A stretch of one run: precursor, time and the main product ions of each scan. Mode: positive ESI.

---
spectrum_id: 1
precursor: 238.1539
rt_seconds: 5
mzs: [84.0787, 87.0403, 88.0768, 88.1095, 98.9715, 112.0446, 112.0529, 137.0285, 151.0831, 152.9201, 154.0478, 154.0566, 154.0889, 155.0734, 159.0226, 159.9907, 160.0318, 165.0838, 175.0880, 179.0702, 179.0823, 180.0949, 193.1511, 196.0980, 196.1375, 196.9100, 220.1230, 221.1432]
intensities: [28, 4, 4, 100, 15, 6, 6, 5, 6, 6, 4, 5, 13, 11, 4, 5, 8, 5, 4, 5, 5, 5, 6, 22, 36, 20, 5, 31]

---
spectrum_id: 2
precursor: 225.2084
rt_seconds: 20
mzs: [60.0830, 88.1132, 91.0557, 102.1274, 123.0444, 124.0400, 127.0740, 141.0667, 147.0854, 150.0274, 151.0297, 151.0556, 156.0598, 161.0942, 165.0521, 165.0769, 166.0547, 179.0636, 179.1130, 183.0779, 183.1156, 197.0927, 207.0416, 207.1024, 207.1398, 225.2095]
intensities: [6, 18, 1, 100, 1, 1, 1, 1, 2, 2, 3, 1, 1, 1, 3, 1, 1, 3, 1, 2, 3, 2, 2, 2, 3, 23]

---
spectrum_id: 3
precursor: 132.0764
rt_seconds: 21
mzs: [58.0657, 72.0560, 72.0777, 86.0936, 87.0524, 87.0764, 90.0521, 114.0606, 114.1243, 115.0442, 115.0787]
intensities: [4, 2, 1, 26, 5, 1, 100, 5, 3, 3, 3]

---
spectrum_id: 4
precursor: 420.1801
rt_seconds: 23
mzs: [112.8980, 136.9372, 138.9381, 256.0043, 279.9031, 288.0581, 289.1377, 313.0004, 322.1018, 322.1545, 322.1997, 325.0426, 325.1295, 337.0825, 338.0665, 338.1150, 338.1484, 346.1426, 359.9578, 360.0198, 360.0514, 360.0900, 367.3378, 385.1854, 385.2260, 385.3487, 402.2110, 403.1703]
intensities: [40, 41, 41, 55, 30, 47, 77, 33, 66, 45, 41, 100, 36, 39, 35, 61, 30, 38, 36, 36, 62, 30, 56, 37, 37, 38, 38, 56]

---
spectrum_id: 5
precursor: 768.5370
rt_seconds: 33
mzs: [293.1877, 302.1872, 375.0674, 376.2598, 392.0383, 393.2864, 751.5123, 768.5380]
intensities: [1, 2, 2, 100, 1, 80, 21, 24]

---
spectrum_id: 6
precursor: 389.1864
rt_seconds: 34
mzs: [51.0252, 59.0603, 70.0413, 77.0376, 80.0565, 85.0287, 88.1131, 94.0733, 98.9818, 102.1294, 105.0706, 106.0740, 107.0786, 119.0509, 120.0521, 121.0676, 122.0692, 123.0690, 123.1152, 130.0555, 147.0617, 211.0910, 267.1148, 269.1243, 329.0934, 371.2031, 372.2494, 389.1832]
intensities: [1, 2, 1, 2, 1, 2, 2, 2, 1, 2, 54, 31, 9, 1, 3, 10, 4, 1, 1, 2, 1, 2, 2, 5, 2, 3, 1, 100]

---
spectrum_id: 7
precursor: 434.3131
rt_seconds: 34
mzs: [59.0633, 105.0710, 106.0735, 119.0863, 120.0886, 121.0924, 133.0607, 135.0803, 136.0833, 137.0867, 267.1275, 282.1416, 283.1480, 374.2453, 376.2610, 388.1774, 389.1844, 399.2119, 415.9213, 416.2082, 416.2285, 417.2166, 434.3124]
intensities: [12, 1, 1, 7, 5, 1, 1, 3, 2, 1, 1, 1, 1, 1, 2, 1, 3, 1, 1, 1, 1, 29, 100]

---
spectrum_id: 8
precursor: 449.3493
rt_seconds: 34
mzs: [74.0976, 298.1437, 376.2598, 432.2157, 449.3481]
intensities: [13, 1, 13, 1, 100]

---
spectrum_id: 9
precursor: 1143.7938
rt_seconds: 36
mzs: [376.2592, 393.2864, 751.5101, 768.5375, 1143.7904]
intensities: [63, 100, 33, 100, 29]

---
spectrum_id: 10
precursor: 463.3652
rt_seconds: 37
mzs: [88.1131, 376.2582, 463.3625]
intensities: [64, 13, 100]

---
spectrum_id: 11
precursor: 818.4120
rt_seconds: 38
mzs: [105.0721, 119.0846, 135.0793, 281.1368, 295.1116, 387.1788, 397.2009, 404.2051, 414.2210, 415.2104, 432.2365, 800.4131, 801.3957, 815.7776, 818.4025]
intensities: [1, 10, 2, 5, 2, 25, 2, 13, 1, 100, 44, 1, 1, 1, 43]

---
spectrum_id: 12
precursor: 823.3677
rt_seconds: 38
mzs: [409.1623, 437.1922, 823.3669]
intensities: [24, 100, 36]

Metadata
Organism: Mus musculus
Sample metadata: enos background: +/+; material: retina; genotype: db/m; health: control
Title: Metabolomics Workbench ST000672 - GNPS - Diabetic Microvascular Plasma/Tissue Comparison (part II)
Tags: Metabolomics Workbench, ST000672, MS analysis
